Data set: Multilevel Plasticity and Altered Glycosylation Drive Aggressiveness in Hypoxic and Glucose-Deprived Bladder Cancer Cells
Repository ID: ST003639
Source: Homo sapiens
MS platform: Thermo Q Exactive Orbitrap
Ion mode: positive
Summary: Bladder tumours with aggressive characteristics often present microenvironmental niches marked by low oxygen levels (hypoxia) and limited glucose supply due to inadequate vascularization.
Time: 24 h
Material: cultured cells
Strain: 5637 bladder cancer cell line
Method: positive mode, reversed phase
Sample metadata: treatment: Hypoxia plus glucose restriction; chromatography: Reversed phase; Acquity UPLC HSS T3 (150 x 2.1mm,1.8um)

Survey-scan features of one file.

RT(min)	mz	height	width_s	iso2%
15.71	177.1468	9.3e4	24	-
15.71	185.0501	8.4e4	7	-
15.71	137.0001	7.7e4	15	-
15.73	307.9222	3.3e5	12	-
15.73	171.0345	3.0e5	21	-
15.73	218.9514	2.9e5	17	-
15.73	161.0501	2.7e5	14	-
15.73	83.0610	2.4e5	23	-
15.73	327.9179	2.3e5	19	-
15.73	281.9530	1.7e5	16	-
15.73	158.0391	1.7e5	21	-
15.73	154.9385	1.6e5	31	-
15.73	272.9972	1.4e5	10	-
15.73	174.0342	1.4e5	10	-
15.73	199.0294	1.4e5	16	-
15.73	279.9273	1.3e5	12	-
15.73	217.9530	1.1e5	16	-
15.73	165.9730	1.1e5	7	-
15.73	175.0657	1.0e5	11	-
15.73	168.1245	8.8e4	12	-
15.73	83.0152	8.6e4	26	-
15.73	260.9747	8.3e4	9	-
15.75	113.1076	2.8e5	7	-
15.75	297.9255	2.6e5	16	-
15.75	162.9493	2.5e5	19	-
15.75	245.9478	2.3e5	25	-
15.75	176.0318	1.9e5	33	-
15.75	174.9782	1.8e5	11	-
15.75	339.1381	1.5e5	37	-
15.75	129.0242	1.5e5	19	-
15.75	261.9587	1.4e5	16	-
15.75	180.9600	1.3e5	31	-
15.75	347.8676	1.1e5	10	-
15.75	217.9904	9.2e4	9	-
15.75	146.0193	7.5e4	9	-
15.77	328.9149	3.2e5	24	-
15.77	172.0184	2.9e5	20	-
15.77	184.0026	2.7e5	19	-
15.77	204.0447	2.1e5	47	-
15.77	223.9884	1.8e5	36	-
15.77	255.0440	1.3e5	36	-
15.77	162.0340	1.3e5	35	-
15.77	285.8938	1.1e5	30	-
15.77	83.0394	1.0e5	50	-
15.77	296.9645	9.4e4	11	-
15.79	180.0269	3.1e5	19	-
15.79	195.9935	2.6e5	26	-
15.79	202.1018	2.2e5	19	-
15.79	186.4861	1.6e5	10	-
15.79	143.0472	1.2e5	20	-
15.79	216.0810	1.2e5	12	-
15.79	119.0399	1.2e5	111	-
15.79	228.1175	9.9e4	16	-
15.79	219.9724	9.2e4	12	-
15.79	139.0204	9.0e4	19	-
15.79	206.9164	8.4e4	10	-
15.79	172.1120	7.6e4	10	-
15.81	143.0337	3.2e5	20	-
15.81	221.0168	2.6e5	16	-
15.81	155.9871	1.6e5	28	-
15.81	157.0111	1.3e5	65	-
15.81	175.0545	1.3e5	35	-
15.81	128.5140	9.0e4	15	-
15.81	183.0513	7.9e4	17	-
15.83	142.9948	3.2e5	22	-
15.83	143.0442	2.5e5	16	-
15.83	108.0009	1.4e5	38	-
15.83	237.9714	1.3e5	27	-
15.83	325.9203	1.2e5	15	-
15.83	198.9783	8.4e4	12	-
15.83	182.9195	7.7e4	12	-
15.85	237.0272	1.9e5	22	-
15.85	110.5189	1.5e5	25	-
15.85	265.9662	1.5e5	27	-
15.85	98.5386	9.6e4	14	-
15.85	142.0039	8.3e4	14	-
15.85	200.0863	8.2e4	20	-
15.85	139.0002	8.1e4	10	-
15.85	129.1274	7.9e4	9	-
15.87	170.9851	2.2e5	27	-
15.87	188.4716	1.8e5	11	-
15.87	174.9533	1.6e5	27	-
15.87	155.0428	1.5e5	15	-
15.87	537.1660	7.1e4	6	-
15.89	147.9706	3.1e5	15	-
15.89	236.9510	1.9e5	15	-
15.89	238.4340	1.1e5	16	-
15.91	242.0346	3.2e5	21	-
15.91	113.9973	2.8e5	17	-
15.91	153.0110	2.4e5	21	-
15.91	170.4694	2.2e5	17	-
15.91	214.4563	1.5e5	15	-
15.91	109.9895	1.5e5	32	-
15.91	120.0277	1.4e5	31	-
15.91	296.9176	1.4e5	23	-
15.91	120.0598	1.4e5	25	-
15.91	74.5313	1.2e5	31	-
15.91	153.9977	1.1e5	48	-
15.91	392.8652	8.4e4	11	-
15.93	172.9933	2.7e5	26	-
